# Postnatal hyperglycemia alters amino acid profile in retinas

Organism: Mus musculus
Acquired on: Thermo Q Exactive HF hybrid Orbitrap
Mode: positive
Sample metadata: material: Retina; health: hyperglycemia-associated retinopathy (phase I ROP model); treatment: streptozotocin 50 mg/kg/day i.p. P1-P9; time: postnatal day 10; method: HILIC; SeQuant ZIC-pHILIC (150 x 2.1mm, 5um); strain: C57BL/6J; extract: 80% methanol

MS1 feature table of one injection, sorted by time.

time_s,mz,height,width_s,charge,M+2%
392,114.0911,2.0e5,7,-,-
392,248.0637,9.1e4,18,-,-
392,189.1232,8.0e4,25,-,-
392,255.1447,7.5e4,23,-,-
392,206.0480,6.8e4,21,-,-
392,317.0174,6.4e4,13,-,-
392,192.1050,5.5e4,15,-,-
392,380.1173,4.7e4,13,-,-
392,72.0815,4.7e4,59,-,-
392,261.1207,4.5e4,30,-,-
392,256.1651,4.2e4,68,-,-
392,471.0981,3.7e4,15,-,-
392,192.0863,3.6e4,21,-,-
394,273.0535,2.4e5,18,1,-
394,226.0819,2.1e5,16,1,-
394,326.1455,1.1e5,20,1,-
394,295.0356,1.1e5,19,-,-
394,486.0763,8.6e4,14,-,-
394,198.0428,7.6e4,15,-,-
394,400.2439,4.3e4,76,-,-
394,202.0141,3.5e4,14,-,-
395,141.0350,1.1e5,12,-,-
395,174.0759,5.6e4,19,-,-
395,211.1050,5.1e4,13,-,-
395,240.1421,3.8e4,43,-,-
395,114.1325,3.4e4,12,-,-
397,166.1240,2.4e5,8,-,-
397,250.0506,1.7e5,25,1,-
397,144.0654,1.5e5,25,-,-
397,136.0870,1.1e5,19,-,-
397,371.0321,9.8e4,16,-,-
397,212.0382,8.4e4,36,-,-
397,322.1022,7.8e4,14,-,-
397,137.0683,6.6e4,9,-,-
397,113.1077,6.0e4,64,-,-
397,105.0744,5.8e4,19,-,-
397,245.1492,5.0e4,28,-,-
397,251.1022,4.4e4,21,-,-
397,242.0065,3.3e4,17,-,-
399,478.1465,3.5e5,18,1,-
399,212.0402,7.2e4,27,-,-
399,283.1397,7.0e4,22,-,-
399,468.0656,5.1e4,12,-,-
399,320.0960,4.2e4,18,-,-
399,96.0085,3.8e4,15,-,-
400,152.0376,2.0e5,18,-,-
400,533.1102,1.6e5,14,-,-
400,158.0811,1.5e5,23,-,-
400,181.0526,1.3e5,15,-,-
400,318.1907,9.8e4,18,-,-
400,413.1234,9.1e4,19,-,-
400,449.0095,8.6e4,15,-,-
400,214.0641,5.8e4,21,-,-
400,561.0878,4.9e4,12,-,-
400,154.0610,4.4e4,18,-,-
400,250.1044,4.4e4,15,-,-
400,479.0514,3.3e4,19,-,-
402,454.1195,3.4e5,17,1,-
402,298.1142,2.7e5,18,1,-
402,300.1203,1.8e5,15,-,-
402,158.1175,1.8e5,20,-,-
402,511.1282,1.5e5,17,1,-
402,240.0322,6.8e4,18,-,-
402,464.1467,6.3e4,14,-,-
402,410.1554,5.6e4,14,-,-
402,188.0315,5.1e4,10,-,-
402,142.0629,4.9e4,19,-,-
402,316.1363,3.9e4,22,-,-
402,70.0658,3.9e4,28,-,-
402,72.0451,3.7e4,15,-,-
402,252.0896,3.4e4,18,-,-
403,137.0158,2.9e5,11,-,-
403,377.1737,1.5e5,19,-,-
403,205.0639,9.3e4,19,1,-
403,269.0740,5.3e4,10,-,-
403,182.0479,5.3e4,41,-,-
403,194.1174,4.2e4,153,-,-
403,192.0686,3.7e4,12,-,-
403,387.2009,3.3e4,16,-,-
405,188.0680,1.5e5,17,-,-
405,176.0720,1.5e5,12,-,-
405,876.3192,4.4e4,21,-,-
405,476.1012,4.0e4,12,-,-
405,145.0841,3.9e4,12,-,-
406,207.1125,4.2e5,15,1,-
406,131.0492,4.0e5,19,1,-
406,166.0500,1.7e5,24,-,-
406,190.0859,1.7e5,17,-,-
406,257.0585,8.9e4,19,-,-
406,166.1641,8.4e4,14,-,-
406,251.1247,8.2e4,13,-,-
406,172.1159,7.8e4,64,-,-
406,159.1126,6.7e4,15,-,-
406,404.2178,6.6e4,12,-,-
406,276.1437,6.3e4,23,-,-
406,341.1921,6.0e4,10,-,-
406,174.1066,5.1e4,16,-,-
406,115.0586,4.3e4,21,-,-
408,149.0597,3.4e5,19,-,-
408,294.1542,3.2e5,28,-,-
408,167.0834,2.6e5,17,-,-
408,331.1284,1.5e5,10,-,-
408,246.1332,1.4e5,20,-,-
408,91.0548,1.3e5,19,-,-
408,194.0843,1.1e5,44,-,-
408,217.1396,9.3e4,16,-,-
408,244.0632,8.3e4,18,-,-
408,148.0754,7.9e4,18,-,-
408,178.1174,7.2e4,17,-,-
408,152.1072,7.2e4,16,-,-
408,403.0968,7.0e4,10,-,-
408,158.0897,6.3e4,20,-,-
408,220.0770,5.0e4,26,-,-
408,105.0703,4.7e4,21,-,-
408,279.0405,4.6e4,17,-,-
408,102.0468,4.1e4,16,-,-
408,211.0532,4.1e4,22,-,-
409,111.0814,2.9e5,17,-,-
409,149.0231,2.2e5,18,-,-
409,330.0593,1.9e5,21,-,-
409,331.1647,1.2e5,13,1,-
409,302.2179,1.1e5,14,-,-
409,169.0843,1.0e5,17,-,-
409,114.0729,6.1e4,17,-,-
409,119.0732,4.6e4,19,-,-
409,147.9834,3.9e4,9,-,-
409,166.6797,3.9e4,10,-,-
409,374.1052,3.3e4,26,-,-
411,107.0495,3.0e5,19,-,-
411,137.1033,2.7e5,14,-,-
411,128.1014,2.5e5,20,-,-
411,176.0706,2.2e5,17,-,-
411,303.1217,1.8e5,15,-,-
411,138.0192,1.5e5,12,-,-
411,201.0573,9.7e4,30,-,-
411,140.0792,7.6e4,18,-,-
411,124.0855,6.6e4,18,-,-
411,297.0708,5.6e4,14,-,-
411,129.0778,5.3e4,13,-,-
411,93.0704,4.4e4,17,-,-
411,466.0982,4.1e4,10,-,-
411,301.1390,3.9e4,20,-,-
411,329.0047,3.8e4,75,-,-
411,115.4037,3.6e4,26,-,-
412,120.0574,3.2e5,16,-,-
412,210.0498,2.6e5,25,-,-
412,176.1564,1.5e5,13,-,-
412,302.0288,1.3e5,11,-,-
412,302.2213,9.7e4,7,-,-
412,121.0780,6.5e4,26,-,-
412,138.0135,5.3e4,11,-,-
412,129.0785,5.0e4,17,-,-
412,121.0650,4.7e4,21,-,-
412,352.1233,4.7e4,21,-,-
412,324.1061,4.5e4,9,-,-
412,212.1518,4.4e4,9,-,-
412,353.4245,4.4e4,19,-,-
412,461.6150,3.8e4,11,-,-
412,138.0300,3.3e4,21,-,-
412,100.5292,3.3e4,24,-,-
413,162.0760,3.9e5,26,-,-
413,311.1482,2.3e5,15,-,-
413,120.0659,9.3e4,27,-,-
413,231.1700,8.6e4,18,-,-
413,137.4876,6.4e4,19,-,-
413,904.7779,5.0e4,25,-,-
413,91.0297,4.4e4,19,-,-
413,226.1932,4.2e4,16,-,-
413,133.8413,4.2e4,22,-,-
413,232.0634,4.1e4,25,-,-
413,137.1606,4.1e4,13,-,-
413,138.0293,4.0e4,20,-,-
415,119.0355,3.5e5,20,-,-
415,160.0247,2.1e5,28,-,-
415,252.1227,1.1e5,18,-,-
415,227.1388,9.5e4,66,-,-
415,307.1508,9.3e4,18,-,-
415,98.0718,9.2e4,8,-,-
415,222.7903,9.0e4,23,-,-
415,346.0882,7.1e4,11,-,-
415,136.0376,6.2e4,11,-,-
415,262.1159,5.5e4,22,-,-
415,628.3103,5.0e4,22,-,-
415,279.2501,4.9e4,15,-,-
415,313.1488,4.4e4,19,-,-
415,142.0862,4.3e4,74,-,-
415,166.0533,4.1e4,23,-,-
415,461.6218,3.9e4,23,-,-
415,115.4042,3.6e4,18,-,-
416,110.0352,3.8e5,20,-,-
416,296.0630,3.3e5,19,1,-
416,311.0396,2.6e5,19,1,-
416,94.0405,1.4e5,20,-,-
416,370.1151,1.4e5,20,-,-
416,218.1538,1.2e5,6,-,-
416,136.6029,1.1e5,20,-,-
416,137.4902,1.0e5,15,-,-
416,148.0393,9.3e4,21,-,-
416,130.9667,5.9e4,14,-,-
416,628.3195,5.8e4,23,-,-
416,157.0779,3.8e4,25,-,-
416,273.0024,3.5e4,13,-,-
417,404.1422,1.0e5,8,-,-
417,186.9358,3.7e4,22,-,-
419,160.0616,7.3e4,19,-,-
419,136.6055,6.4e4,14,-,-
419,231.0970,5.5e4,8,-,-
419,362.0855,5.2e4,12,-,-
419,353.4276,4.1e4,10,-,-
419,172.1523,4.0e4,9,-,-
419,241.9919,3.7e4,22,-,-
419,138.0720,3.5e4,21,-,-
420,164.0375,2.7e5,18,-,-
420,159.0634,1.5e5,18,-,-
420,274.0811,1.3e5,16,-,-
420,295.1569,1.1e5,21,-,-
420,875.9174,8.1e4,10,-,-
420,567.1429,5.8e4,8,-,-
420,303.2160,4.7e4,25,-,-
420,279.2521,3.3e4,10,-,-
421,317.0477,1.5e5,12,-,-
421,386.1179,5.7e4,18,-,-
421,401.2503,5.0e4,20,-,-
421,146.1651,4.9e4,24,-,-
421,180.1591,4.1e4,30,-,-
421,339.3446,3.9e4,31,-,-
421,475.2145,3.5e4,14,-,-
422,138.0777,1.3e5,21,-,-
422,203.1023,1.0e5,18,-,-
422,206.0446,5.8e4,11,-,-
422,148.0393,4.4e4,10,-,-
422,297.0725,4.3e4,14,-,-
422,136.6062,4.2e4,7,-,-
422,147.9834,4.0e4,14,-,-
422,876.5172,3.9e4,25,-,-
424,244.1111,6.1e4,18,-,-
424,186.1122,5.9e4,15,-,-
424,320.2064,4.2e4,14,-,-
424,257.0454,4.0e4,6,-,-
424,112.0293,3.5e4,16,-,-
424,196.9834,3.5e4,14,-,-
424,236.1125,3.4e4,14,-,-
425,148.0603,7.2e4,16,-,-
425,97.9919,6.9e4,27,-,-
425,208.0985,4.3e4,11,-,-
425,240.2066,4.2e4,40,-,-
425,75.1005,4.1e4,74,-,-
425,223.0710,3.8e4,14,-,-
426,137.1033,1.5e5,7,-,-
426,202.9913,1.1e5,11,-,-
426,160.0391,3.5e4,11,-,-
427,146.0268,4.6e4,15,-,-
427,183.1854,4.6e4,22,-,-
427,153.0706,4.1e4,10,-,-
427,174.0760,3.3e4,15,-,-
429,206.1020,2.5e5,15,1,-
429,250.0795,5.9e4,16,-,-
429,130.9668,4.6e4,17,-,-
430,92.0375,3.8e5,36,-,-
430,128.9537,3.6e5,13,-,-
430,269.1240,2.2e5,15,1,-
430,172.0966,1.6e5,23,-,-
430,197.0779,7.7e4,10,-,-
430,262.1105,6.3e4,18,-,-
430,162.9842,5.4e4,53,-,-
430,162.0218,3.8e4,9,-,-
430,201.1231,3.3e4,14,-,-
431,139.0176,3.2e5,26,-,-
431,218.1385,1.6e5,5,-,-
431,139.0976,1.6e5,15,-,-
431,141.0658,1.5e5,5,-,-
431,220.1177,1.4e5,8,-,-
431,98.0718,1.3e5,5,-,-
431,232.1540,1.0e5,6,-,-
431,112.0873,9.2e4,12,-,-
431,269.1010,6.2e4,5,-,-
431,228.0839,4.0e4,13,-,-
431,140.0818,3.9e4,7,-,-
431,166.0723,3.4e4,6,-,-
432,275.1571,2.4e5,13,1,-
434,132.1289,2.1e5,7,-,-
434,216.0580,5.9e4,9,-,-
435,233.9145,6.8e4,26,-,-
435,235.9126,6.2e4,26,-,-
435,239.1024,5.4e4,18,-,-
436,168.0766,4.0e5,16,1,-
436,124.0871,3.6e5,23,-,-
436,132.0741,2.5e5,13,-,-
436,176.0656,1.3e5,11,-,-
436,188.1279,1.2e5,17,1,-
436,105.0428,7.7e4,25,-,-
436,193.0945,5.8e4,17,-,-
436,118.0502,4.1e4,21,-,-
436,262.0870,3.7e4,16,-,-
436,250.0505,3.3e4,17,-,-
438,132.0752,2.8e5,8,-,-
438,121.0487,1.2e5,9,-,-
438,177.0878,5.9e4,17,-,-
438,258.1081,5.6e4,16,-,-
438,261.0432,4.4e4,9,-,-
438,255.0947,3.7e4,15,-,-
438,221.0918,3.6e4,21,-,-
438,262.0889,3.6e4,17,-,-
439,85.0291,7.0e4,5,-,-
439,181.0394,7.0e4,23,-,-
439,154.0837,4.4e4,11,-,-
439,231.0737,4.1e4,8,-,-
439,217.0679,3.5e4,11,-,-
440,427.1084,2.9e5,12,1,-
440,107.9672,2.5e5,11,-,-
440,139.0889,1.0e5,12,-,-
440,319.0543,6.1e4,10,-,-
440,210.0788,4.3e4,11,-,-
440,83.0223,3.7e4,12,-,-
442,138.1157,3.6e5,19,-,-
442,241.0791,3.0e5,15,1,-
442,87.1004,2.7e5,18,-,-
442,209.0917,2.2e5,19,-,-
442,139.1479,1.1e5,13,-,-
442,133.0990,1.0e5,21,-,-
442,86.1112,6.5e4,13,-,-
442,192.9443,6.4e4,9,-,-
442,148.9933,5.3e4,12,-,-
442,200.0454,5.1e4,15,-,-
442,78.0669,4.2e4,17,-,-
442,291.1585,4.1e4,12,-,-
443,122.0755,2.8e5,14,1,-
443,122.0692,1.6e5,15,-,-
443,243.1700,1.5e5,18,-,-
443,370.2335,5.4e4,14,-,-
443,264.1551,3.6e4,11,-,-
443,343.1893,3.3e4,12,-,-
445,132.0743,3.9e5,9,1,-
445,121.0481,1.8e5,12,-,-
445,139.0894,1.2e5,17,-,-
445,102.0480,4.6e4,17,-,-
445,309.0416,4.1e4,14,-,-
445,103.0637,3.5e4,14,-,-
446,173.1283,3.5e5,18,-,-
446,376.0473,2.7e5,13,1,-
446,137.0738,1.7e5,7,-,-
446,132.1843,5.0e4,15,-,-
446,141.1233,4.6e4,19,-,-
447,198.0871,4.2e5,17,-,-
447,350.1918,1.2e5,11,-,-
447,509.1604,1.1e5,11,1,-
447,180.1455,1.0e5,17,-,-
447,187.0907,4.9e4,9,-,-
447,227.1135,3.8e4,20,-,-
447,357.2091,3.8e4,11,-,-
447,398.3738,3.4e4,16,-,-
448,132.0747,3.9e5,9,-,-
448,132.1300,2.8e5,9,-,-
448,644.1291,1.1e5,10,-,-
448,103.0700,1.0e5,18,-,-
448,121.0968,9.3e4,10,-,-
448,413.1414,8.0e4,14,-,-
448,126.0775,5.6e4,17,-,-
448,86.1118,5.0e4,15,-,-
448,357.1880,4.3e4,11,-,-
450,204.1704,7.0e4,10,-,-
450,76.0400,6.0e4,29,-,-
450,204.3165,4.5e4,10,-,-
450,150.0772,3.6e4,10,-,-
452,190.0823,2.5e5,11,-,-
452,293.0736,4.7e4,15,-,-
452,827.2311,4.0e4,9,-,-
453,205.0725,2.7e5,24,-,-
453,136.0637,1.2e5,15,-,-
453,203.3239,8.3e4,15,-,-
453,204.9264,8.2e4,16,-,-
453,333.0993,6.8e4,14,-,-
453,380.1655,5.8e4,9,-,-
453,199.0906,4.8e4,14,-,-
453,170.0964,4.5e4,11,-,-
454,178.0722,4.1e5,17,-,-
454,388.1348,2.6e5,13,-,-
454,76.0764,1.5e5,16,-,-
454,206.1018,1.5e5,13,-,-
454,139.0524,1.0e5,18,-,-
454,94.0405,8.4e4,17,-,-
454,133.8411,6.3e4,11,-,-
454,215.1388,5.9e4,12,-,-
454,203.7697,4.9e4,10,-,-
456,233.1129,2.1e5,22,-,-
456,119.0353,1.8e5,20,-,-
456,186.1124,9.8e4,15,-,-
456,545.1548,8.2e4,10,-,-
456,226.1916,6.9e4,27,-,-
456,133.0493,4.9e4,8,-,-
456,78.2668,4.3e4,37,-,-
456,174.1276,4.2e4,11,-,-
457,372.1511,4.1e5,26,1,-
457,163.0730,1.9e5,17,-,-
457,202.1185,1.4e5,20,-,-
457,203.9195,7.9e4,13,-,-
457,204.9316,7.8e4,17,-,-
457,130.0767,7.4e4,11,-,-
457,295.0841,4.9e4,14,-,-
459,110.0353,4.2e5,18,-,-
